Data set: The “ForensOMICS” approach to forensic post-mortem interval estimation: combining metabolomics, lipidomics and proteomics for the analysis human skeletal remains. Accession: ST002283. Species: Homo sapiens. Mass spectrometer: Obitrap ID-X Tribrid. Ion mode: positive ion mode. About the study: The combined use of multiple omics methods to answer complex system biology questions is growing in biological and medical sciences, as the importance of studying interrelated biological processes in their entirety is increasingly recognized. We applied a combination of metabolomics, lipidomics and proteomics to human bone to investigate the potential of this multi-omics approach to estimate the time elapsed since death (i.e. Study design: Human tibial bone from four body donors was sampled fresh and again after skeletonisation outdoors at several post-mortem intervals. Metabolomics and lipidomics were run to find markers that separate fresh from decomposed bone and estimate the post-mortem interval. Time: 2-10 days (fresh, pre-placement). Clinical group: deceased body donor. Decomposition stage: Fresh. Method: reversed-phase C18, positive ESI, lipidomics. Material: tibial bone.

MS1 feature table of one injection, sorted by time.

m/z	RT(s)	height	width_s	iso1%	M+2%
641.7788	811	8.4e5	5	-	-
505.8929	811	8.3e5	4	-	-
549.0633	811	8.2e5	2	-	-
524.7106	811	8.0e5	2	-	-
886.8240	812	1.2e6	5	71	-
866.8184	812	6.1e5	7	47	-
820.7403	813	3.7e6	2	56	-
898.7874	813	3.5e6	2	64	-
822.7553	813	3.2e6	2	45	-
928.8335	813	1.9e6	2	68	-
926.8173	813	1.1e6	2	-	-
794.7245	813	1.0e6	2	-	-
944.8669	815	6.0e5	10	95	-
892.8347	816	3.3e6	10	61	23
946.8809	816	1.5e6	6	67	24
888.8400	816	1.3e6	10	-	-
934.8072	817	3.3e6	2	55	-
960.8245	817	1.1e6	2	58	-
939.7702	817	8.3e5	2	-	-
897.7845	817	5.6e5	8	-	-
904.7625	817	3.2e6	2	69	-
794.7265	817	2.5e6	2	53	-
890.7825	817	2.2e6	2	55	-
862.7892	817	2.0e6	2	-	-
930.7782	817	1.9e6	2	69	-
878.7464	817	1.8e6	2	-	-
881.7613	817	1.8e6	2	65	22
916.7981	817	1.7e6	2	57	-
880.7568	817	1.6e6	2	-	-
888.7666	817	1.6e6	2	-	-
844.7419	817	1.2e6	2	-	-
992.7487	817	1.2e6	2	-	-
914.7827	817	1.2e6	2	60	-
766.6574	817	1.1e6	2	-	-
1080.8015	817	1.1e6	2	-	-
1124.8289	817	1.1e6	2	-	-
946.7732	817	1.0e6	2	-	-
1168.8544	817	1.0e6	2	-	-
792.6737	817	1.0e6	2	55	-
764.6425	817	6.9e5	2	-	-
889.8435	818	9.4e5	10	-	-
862.8243	818	3.8e6	6	66	-
837.8119	818	1.4e6	6	33	-
890.8540	818	1.4e6	5	61	-
928.8333	820	3.7e6	4	-	-
862.7867	820	2.4e6	4	-	-
926.8159	820	2.1e6	3	65	-
860.7719	820	1.6e6	4	-	-
888.8025	820	1.5e6	3	-	-
904.6951	820	1.5e6	3	-	-
896.7687	820	1.2e6	4	-	-
880.8224	820	1.2e6	4	-	-
890.8171	820	1.0e6	4	75	-
834.7562	820	1.0e6	4	-	-
1125.8289	820	8.5e5	4	-	-
865.5979	820	7.7e5	4	115	-
796.7364	820	7.6e5	4	-	-
1141.8231	820	6.8e5	3	-	-
907.8450	820	6.3e5	5	-	-
836.8082	820	2.5e6	5	-	-
1080.7999	820	1.4e6	4	61	28
422.3859	820	7.6e5	8	-	-
810.7928	820	6.7e5	4	70	-
607.0954	820	6.7e5	3	-	-
711.5069	821	3.3e6	3	-	-
782.6519	821	3.3e6	3	56	25
808.6675	821	3.3e6	2	60	-
746.5643	821	3.2e6	3	29	-
792.0634	821	3.1e6	3	19	-
964.7814	821	2.7e6	2	58	-
688.5223	821	2.6e6	3	-	-
496.4225	821	2.4e6	3	30	-
853.7293	821	2.4e6	3	69	-
540.4484	821	2.4e6	3	32	-
623.9559	821	2.3e6	3	-	-
794.7246	821	2.3e6	3	-	-
818.7252	821	2.2e6	3	55	-
850.7124	821	2.2e6	2	79	-
960.8238	821	2.0e6	3	80	-
857.6003	821	1.9e6	3	54	-
732.5486	821	1.8e6	3	-	-
886.7497	821	1.7e6	2	87	-
540.4120	821	1.7e6	3	32	-
664.4611	821	1.7e6	2	-	-
1036.7731	821	1.6e6	3	68	-
780.6361	821	1.6e6	3	41	-
836.7333	821	1.5e6	2	-	-
870.7554	821	1.5e6	3	78	-
764.6416	821	1.5e6	2	64	-
776.5749	821	1.5e6	3	-	-
911.7335	821	1.4e6	3	23	-
792.7099	821	1.4e6	3	56	-
815.7010	821	1.3e6	2	-	-
879.6133	821	1.3e6	3	123	-
818.6876	821	1.2e6	3	-	-
814.5782	821	1.2e6	3	66	-
992.7468	821	1.2e6	3	-	-
958.8070	821	1.2e6	4	-	-
796.6656	821	1.1e6	2	-	-
778.5496	821	1.1e6	3	-	-
869.7244	821	1.1e6	3	-	-
638.5733	821	1.1e6	3	-	-
754.6201	821	1.1e6	3	-	-
976.8156	821	1.1e6	2	-	-
814.6887	821	9.8e5	2	-	-
901.6269	821	9.3e5	4	65	-
1052.7685	821	8.9e5	4	69	-
949.7238	821	8.8e5	3	-	-
909.7174	821	8.4e5	3	71	-
648.6314	821	8.3e5	2	-	-
955.7629	821	8.3e5	2	-	-
878.6430	821	7.9e5	5	-	-
614.4497	821	7.8e5	4	-	-
923.6392	821	7.6e5	3	149	-
532.3861	821	7.4e5	3	-	-
768.6359	821	7.2e5	3	-	-
800.5628	821	6.5e5	3	-	-
513.8905	821	6.5e5	5	-	-
524.7108	821	6.3e5	4	-	-
754.6566	821	6.1e5	3	-	-
453.3994	821	5.8e5	4	-	-
752.6414	821	5.7e5	5	-	-
585.4777	821	5.6e5	3	-	-
616.4904	821	5.4e5	4	-	-
835.6240	821	5.3e5	4	-	-
938.7642	821	3.5e6	2	50	-
862.7496	821	3.5e6	2	51	-
914.7810	821	3.3e6	3	77	-
929.8370	821	2.9e6	4	-	-
940.7815	821	2.6e6	2	59	-
902.7433	821	2.6e6	2	78	-
659.5153	821	2.5e6	3	26	-
864.7650	821	2.5e6	3	61	-
792.6718	821	2.4e6	3	49	-
897.7627	821	2.3e6	2	-	-
756.0348	821	2.3e6	3	-	-
937.7505	821	2.2e6	3	-	-
513.4205	821	2.2e6	3	-	-
944.7561	821	2.0e6	3	67	-
852.7282	821	2.0e6	3	-	-
844.7409	821	2.0e6	3	57	-
918.7390	821	1.9e6	2	70	-
928.7619	821	1.9e6	2	75	-
877.7297	821	1.9e6	3	-	-
766.6565	821	1.8e6	3	60	-
860.7346	821	1.8e6	2	58	-
962.7668	821	1.7e6	2	64	-
810.6798	821	1.7e6	2	-	-
860.6681	821	1.7e6	3	51	-
855.7443	821	1.6e6	3	69	-
936.7489	821	1.6e6	3	-	-
1168.8533	821	1.5e6	3	54	-
894.7410	821	1.4e6	2	-	-
505.3917	821	1.4e6	8	-	-
821.5712	821	1.4e6	3	-	-
967.7997	821	1.4e6	2	-	-
895.7410	821	1.4e6	3	-	-
816.7073	821	1.3e6	3	-	-
727.0273	821	1.3e6	3	-	-
1124.8262	821	1.3e6	3	-	-
834.7184	821	1.2e6	2	63	-
927.7285	821	1.2e6	2	-	-
993.7502	821	1.2e6	3	51	-
816.6413	821	1.2e6	3	-	-
959.8099	821	1.2e6	4	-	-
780.6733	821	1.2e6	2	43	-
972.7858	821	1.2e6	2	-	-
813.6870	821	1.1e6	3	-	-
1184.8472	821	1.1e6	4	-	-
778.6572	821	1.1e6	3	-	-
705.0147	821	1.0e6	2	-	-
791.5946	821	9.7e5	3	-	-
913.7533	821	9.6e5	3	-	-
716.5177	821	9.3e5	4	53	-
1008.7430	821	9.3e5	4	65	-
1096.7942	821	9.1e5	4	92	-
790.6566	821	8.5e5	3	-	-
883.7020	821	8.4e5	2	-	-
1140.8204	821	8.2e5	3	-	-
421.3542	821	8.1e5	3	-	-
620.4382	821	8.1e5	3	-	-
738.6255	821	8.1e5	3	-	-
788.6103	821	8.1e5	4	-	-
806.6512	821	8.0e5	3	-	-
766.6932	821	8.0e5	2	-	-
935.7348	821	8.0e5	2	-	-
974.8014	821	7.7e5	3	-	-
893.7236	821	7.7e5	2	-	-
964.7160	821	7.1e5	3	80	-
771.0540	821	6.3e5	3	-	-
867.7808	821	6.3e5	7	-	-
554.4279	821	6.1e5	4	-	-
887.6113	821	5.6e5	3	-	-
760.5803	821	5.4e5	4	-	-
647.4608	823	6.8e5	5	-	-
464.3752	823	5.6e5	15	-	-
871.7496	825	1.7e6	4	-	-
918.7408	825	3.3e6	4	-	-
930.8493	825	3.2e6	6	-	-
896.7610	825	2.5e6	4	-	-
